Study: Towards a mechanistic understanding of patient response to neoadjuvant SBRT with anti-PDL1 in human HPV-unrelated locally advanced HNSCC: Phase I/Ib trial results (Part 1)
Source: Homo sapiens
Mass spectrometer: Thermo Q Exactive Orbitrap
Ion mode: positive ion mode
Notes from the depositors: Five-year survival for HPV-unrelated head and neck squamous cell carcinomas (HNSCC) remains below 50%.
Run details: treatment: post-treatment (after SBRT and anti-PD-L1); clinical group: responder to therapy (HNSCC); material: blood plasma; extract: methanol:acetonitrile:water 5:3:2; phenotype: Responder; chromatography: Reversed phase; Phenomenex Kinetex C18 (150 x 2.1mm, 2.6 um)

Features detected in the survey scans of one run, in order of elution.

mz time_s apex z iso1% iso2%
82.639 156 1.7e4 - - -
170.081 156 1.4e4 - - -
150.077 156 1.0e4 - - -
160.080 156 1.0e4 - - -
168.113 156 9.6e3 - - -
156.102 156 9.4e3 - - -
85.062 156 9.2e3 - - -
315.093 156 9.1e3 - - -
89.060 156 7.4e3 - - -
149.071 156 1.6e4 - - -
556.441 156 9.2e3 - - -
546.354 156 8.7e3 - - -
143.034 157 5.4e4 - - -
224.067 157 1.1e4 - - -
216.088 157 9.0e3 - - -
299.061 157 8.9e3 - - -
115.070 157 8.9e3 - - -
83.041 157 1.5e4 - - -
512.416 157 1.4e4 - - -
281.051 157 1.3e4 - - -
146.081 157 1.3e4 - - -
254.248 157 1.2e4 - - -
144.138 157 9.5e3 - - -
136.022 158 1.3e4 - - -
145.985 158 1.0e4 - - -
468.389 158 1.8e4 - - -
424.363 158 1.4e4 - - -
297.242 158 1.1e4 - - -
140.127 158 7.7e3 - - -
157.080 158 6.0e3 - - -
85.068 159 1.7e4 - - -
189.077 159 9.3e3 - - -
130.098 159 8.4e3 - - -
158.118 159 7.8e3 - - -
113.060 159 5.8e4 - - -
167.081 159 1.2e4 - - -
182.081 159 9.0e3 - - -
81.018 159 8.9e3 - - -
222.098 159 8.1e3 - - -
137.065 159 7.5e3 - - -
83.037 160 9.8e3 - - -
119.053 160 8.6e3 - - -
121.040 160 6.7e3 - - -
133.076 160 8.2e3 - - -
135.003 160 7.8e3 - - -
141.015 161 1.0e4 - - -
669.175 161 8.5e3 - - -
129.102 161 8.0e3 - - -
150.086 161 8.0e3 - - -
170.096 161 7.9e3 - - -
355.282 161 2.7e4 - - -
526.431 161 2.4e4 - - -
350.326 161 2.4e4 - - -
570.457 161 1.6e4 - - -
443.334 161 1.5e4 - - -
333.300 161 1.3e4 - - -
158.964 161 1.1e4 - - -
168.113 161 9.2e3 - - -
148.074 161 8.6e3 - - -
99.045 162 1.1e4 - - -
162.077 162 9.5e3 - - -
257.114 162 9.1e3 - - -
142.123 162 7.9e3 - - -
121.051 162 6.3e3 - - -
151.069 162 6.8e3 - - -
203.093 163 8.0e3 - - -
438.378 163 3.3e4 - - -
394.352 163 3.2e4 - - -
482.404 163 2.5e4 - - -
399.308 163 1.5e4 - - -
554.175 163 7.7e4 1 48 -
794.565 163 1.3e4 - - -
79.042 163 9.1e3 - - -
216.124 163 9.1e3 - - -
72.058 163 9.0e3 - - -
630.193 163 7.7e3 - - -
795.572 164 1.4e4 - - -
66.035 164 1.3e4 - - -
115.076 164 1.2e4 - - -
166.086 164 1.1e4 - - -
101.048 164 1.3e4 - - -
538.149 164 1.0e4 - - -
234.098 164 1.0e4 - - -
87.045 164 1.0e4 - - -
391.284 164 9.4e3 - - -
281.247 165 4.9e4 - - -
263.237 165 2.6e4 - - -
556.173 165 2.4e4 - - -
797.586 165 1.8e4 - - -
143.045 165 1.1e4 - - -
151.087 165 1.1e4 - - -
832.580 165 1.0e4 - - -
134.045 165 1.0e4 - - -
69.071 165 9.8e3 - - -
269.211 165 9.3e3 - - -
150.077 166 8.2e3 - - -
123.043 166 7.6e3 - - -
758.568 166 3.4e5 1 47 -
808.582 166 2.0e5 1 47 21
784.581 166 1.5e5 - - -
774.600 166 1.3e5 1 43 12
734.568 166 1.1e5 1 44 10
780.551 166 9.7e4 1 68 -
748.584 166 9.5e4 1 39 -
804.550 166 7.8e4 1 53 -
788.608 166 7.8e4 - - -
146.117 166 6.9e4 - - -
807.571 166 6.3e4 - - -
522.355 166 6.0e4 1 35 -
520.339 166 5.6e4 1 29 -
90.977 166 5.4e4 - - -
756.552 166 4.5e4 1 47 -
82.638 166 3.6e4 - - -
108.081 166 3.4e4 - - -
122.097 166 2.9e4 - - -
770.565 166 2.8e4 1 55 -
800.614 166 2.7e4 - - -
111.021 166 2.0e4 - - -
524.371 166 1.8e4 - - -
831.569 166 1.7e4 - - -
497.343 166 1.7e4 - - -
866.540 166 1.6e4 - - -
282.279 166 1.5e4 - - -
725.555 166 1.4e4 - - -
744.552 166 1.3e4 - - -
478.293 166 1.3e4 - - -
769.555 166 1.2e4 - - -
542.321 166 1.2e4 - - -
139.158 166 1.1e4 - - -
135.003 166 1.1e4 - - -
233.138 166 9.8e3 - - -
86.037 166 9.0e3 - - -
814.685 166 8.3e3 - - -
125.059 166 8.1e3 - - -
100.113 167 1.2e4 - - -
100.087 167 8.7e3 - - -
82.042 167 1.3e4 - - -
172.956 167 1.1e4 - - -
160.080 167 1.0e4 - - -
215.104 167 7.9e3 - - -
269.226 168 7.4e4 1 21 -
701.558 168 2.6e4 1 53 -
732.552 168 1.9e4 - - -
840.524 168 1.6e4 - - -
811.599 168 1.5e4 - - -
811.667 168 1.4e4 - - -
752.557 168 1.4e4 - - -
168.113 168 1.3e4 - - -
281.165 168 1.1e4 - - -
675.542 168 1.1e4 - - -
480.308 168 1.1e4 - - -
669.174 168 1.1e4 - - -
824.554 168 1.1e4 - - -
226.216 168 9.6e3 - - -
813.682 169 1.6e4 - - -
429.088 169 9.7e3 - - -
121.975 169 1.5e4 - - -
227.154 169 1.4e4 - - -
145.985 169 1.2e4 - - -
785.651 169 1.1e4 - - -
391.284 169 1.0e4 - - -
129.139 169 7.5e3 - - -
112.896 170 2.2e4 - - -
173.078 170 1.9e4 - - -
96.922 170 1.6e4 - - -
127.106 170 1.1e4 - - -
785.587 171 5.1e4 - - -
146.117 171 4.7e4 - - -
223.988 171 1.8e4 - - -
130.098 171 1.1e4 - - -
206.067 171 9.4e3 - - -
86.037 171 1.1e4 - - -
168.065 171 1.1e4 - - -
224.067 172 1.4e4 - - -
281.051 172 1.2e4 - - -
83.041 172 2.0e4 - - -
99.019 172 1.5e4 - - -
109.102 172 1.2e4 - - -
121.040 173 1.2e4 - - -
158.081 173 1.2e4 - - -
538.149 173 1.0e4 - - -
236.114 173 9.5e3 - - -
155.118 173 8.8e3 - - -
123.055 173 1.8e5 - - -
113.060 173 4.6e4 - - -
256.263 173 2.3e4 - - -
268.263 173 1.8e4 - - -
86.037 173 1.3e4 - - -
127.062 173 1.2e4 - - -
115.039 173 1.2e4 - - -
135.075 173 1.0e4 - - -
115.070 173 8.2e3 - - -
94.041 174 1.3e4 - - -
145.985 174 1.0e4 - - -
170.096 174 1.0e4 - - -
167.081 174 9.5e3 - - -
137.107 174 9.4e3 - - -
104.107 174 3.3e5 - - -
82.639 174 1.9e4 - - -
828.550 174 1.8e4 - - -
